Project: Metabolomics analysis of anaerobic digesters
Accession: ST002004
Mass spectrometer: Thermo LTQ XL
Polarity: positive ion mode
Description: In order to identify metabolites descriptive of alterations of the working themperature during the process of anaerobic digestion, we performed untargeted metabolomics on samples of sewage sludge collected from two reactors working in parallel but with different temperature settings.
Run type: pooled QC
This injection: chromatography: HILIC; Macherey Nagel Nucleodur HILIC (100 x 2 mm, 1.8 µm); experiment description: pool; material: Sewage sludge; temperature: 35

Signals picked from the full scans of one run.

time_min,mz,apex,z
11.56,269.101,1.5e4,-
11.56,347.054,1.1e4,-
11.58,310.092,3.2e5,1
11.58,284.972,2.3e5,-
11.58,286.120,6.8e4,-
11.58,286.107,5.8e4,-
11.58,308.105,5.7e4,-
11.58,186.991,5.4e4,-
11.58,204.967,2.9e4,-
11.58,586.682,2.6e4,-
11.58,510.057,2.4e4,-
11.58,289.113,2.1e4,-
11.58,286.970,1.8e4,-
11.58,324.076,1.7e4,-
11.59,331.081,7.9e4,-
11.59,123.092,2.5e4,-
11.59,611.171,2.0e4,-
11.59,106.996,1.9e4,-
11.61,610.178,3.3e4,-
11.61,134.966,2.3e4,-
11.61,452.148,1.8e4,-
11.62,288.117,3.3e4,-
11.62,270.094,1.7e4,-
11.62,151.096,1.6e4,-
11.62,382.028,1.0e4,-
11.62,164.920,9.9e3,-
11.64,214.084,1.5e4,-
11.64,199.039,1.1e4,-
11.64,327.070,1.1e4,-
11.65,325.073,8.7e4,-
11.67,156.948,2.2e4,-
11.68,286.129,1.9e4,-
11.68,164.106,1.5e4,-
11.68,203.972,1.4e4,-
11.70,285.974,2.0e4,-
11.70,286.098,1.9e4,-
11.70,75.100,1.2e4,-
11.71,104.995,5.6e4,-
11.71,104.995,4.3e4,-
11.71,269.098,1.3e4,-
11.71,345.170,1.1e4,-
11.72,300.946,2.8e4,-
11.72,138.938,2.4e4,-
11.72,121.974,9.2e3,-
11.74,308.090,8.3e4,-
11.74,178.125,5.1e4,-
11.74,428.054,3.5e4,-
11.74,123.091,3.4e4,-
11.74,180.987,3.2e4,-
11.74,212.106,2.8e4,-
11.74,270.093,1.9e4,-
11.74,166.016,1.2e4,-
11.75,326.065,6.5e4,-
11.75,218.943,5.8e4,-
11.75,288.117,4.2e4,-
11.75,451.651,3.1e4,-
11.75,260.928,1.9e4,-
11.75,325.050,1.5e4,-
11.75,413.084,1.5e4,-
11.75,426.988,1.1e4,-
11.78,268.103,5.2e4,-
11.78,239.043,3.1e4,-
11.80,451.149,5.1e4,2
11.80,76.075,2.1e4,-
11.80,164.106,1.6e4,-
11.80,330.060,1.4e4,-
11.80,201.026,1.1e4,-
11.81,64.017,4.6e4,-
11.81,122.964,3.0e4,-
11.81,331.077,3.0e4,-
11.81,186.998,2.7e4,-
11.81,360.958,2.3e4,-
11.81,286.098,2.3e4,-
11.81,308.112,2.2e4,-
11.83,217.061,9.8e4,-
11.83,406.072,4.4e4,-
11.83,99.091,2.1e4,-
11.83,596.200,1.8e4,-
11.83,442.927,1.4e4,-
11.83,286.092,1.2e4,-
11.84,195.079,1.7e5,-
11.84,268.103,4.7e4,-
11.84,81.988,3.5e4,-
11.86,268.096,5.3e4,-
11.86,123.091,3.2e4,-
11.86,308.078,2.1e4,-
11.86,64.030,1.5e4,-
11.86,586.183,1.2e4,-
11.87,346.051,1.1e5,-
11.87,204.141,2.3e4,-
11.87,114.091,2.2e4,-
11.87,233.035,2.2e4,-
11.87,170.128,1.8e4,-
11.87,602.189,1.5e4,-
11.89,609.175,1.2e5,-
11.89,269.101,2.3e4,-
11.89,388.037,1.5e4,-
11.89,270.093,1.2e4,-
11.90,553.207,1.4e4,-
11.90,402.047,1.4e4,-
